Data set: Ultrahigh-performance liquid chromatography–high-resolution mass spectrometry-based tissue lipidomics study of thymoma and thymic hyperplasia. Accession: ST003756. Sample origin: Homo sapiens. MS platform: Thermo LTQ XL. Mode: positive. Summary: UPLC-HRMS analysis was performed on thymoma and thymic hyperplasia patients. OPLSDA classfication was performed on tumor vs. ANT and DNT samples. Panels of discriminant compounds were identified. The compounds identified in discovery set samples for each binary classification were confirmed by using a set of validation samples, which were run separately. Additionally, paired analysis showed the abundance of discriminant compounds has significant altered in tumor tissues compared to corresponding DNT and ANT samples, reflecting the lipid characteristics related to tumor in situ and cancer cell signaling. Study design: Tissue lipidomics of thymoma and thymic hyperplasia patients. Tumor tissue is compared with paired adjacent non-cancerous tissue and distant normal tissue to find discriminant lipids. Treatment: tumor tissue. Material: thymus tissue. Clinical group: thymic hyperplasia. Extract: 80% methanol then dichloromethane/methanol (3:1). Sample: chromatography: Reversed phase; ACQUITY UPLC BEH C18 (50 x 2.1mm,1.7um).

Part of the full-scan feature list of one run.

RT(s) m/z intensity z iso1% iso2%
978 724.678 4.4e3 - - -
978 925.720 4.1e3 - - -
979 797.660 9.9e3 1 53 -
979 839.649 6.0e3 1 59 -
979 102.309 4.3e3 - - -
979 813.634 4.0e3 1 45 -
980 823.675 1.8e4 1 60 -
980 819.753 5.4e3 - - -
982 849.691 1.9e4 1 69 13
983 870.793 2.1e4 1 62 -
983 924.762 1.3e4 1 40 -
983 865.664 7.2e3 - - -
983 846.725 6.1e3 - - -
983 948.775 4.8e3 - - -
984 870.727 2.3e4 1 51 37
984 898.747 1.5e4 1 31 -
984 870.711 1.3e4 1 66 -
984 1096.375 1.2e4 - - -
984 879.735 3.9e3 - - -
985 901.721 5.4e4 1 55 17
985 1068.345 4.7e4 1 98 96
985 952.829 2.5e4 1 48 13
985 102.980 2.1e4 - - -
985 1097.376 1.4e4 1 74 53
985 926.833 7.0e3 - - -
985 224.446 5.5e3 - - -
986 917.695 1.9e4 1 69 26
986 224.195 8.9e3 2 41 -
986 198.716 7.8e3 - - -
986 938.812 7.4e3 - - -
986 429.224 5.7e3 - - -
986 937.794 5.5e3 - - -
986 981.865 5.4e3 - - -
986 940.792 5.3e3 - - -
986 217.691 4.9e3 - - -
986 980.859 4.7e3 - - -
986 794.853 4.1e3 - - -
986 912.779 4.1e3 - - -
986 618.081 4.0e3 - - -
987 946.782 7.2e4 1 76 -
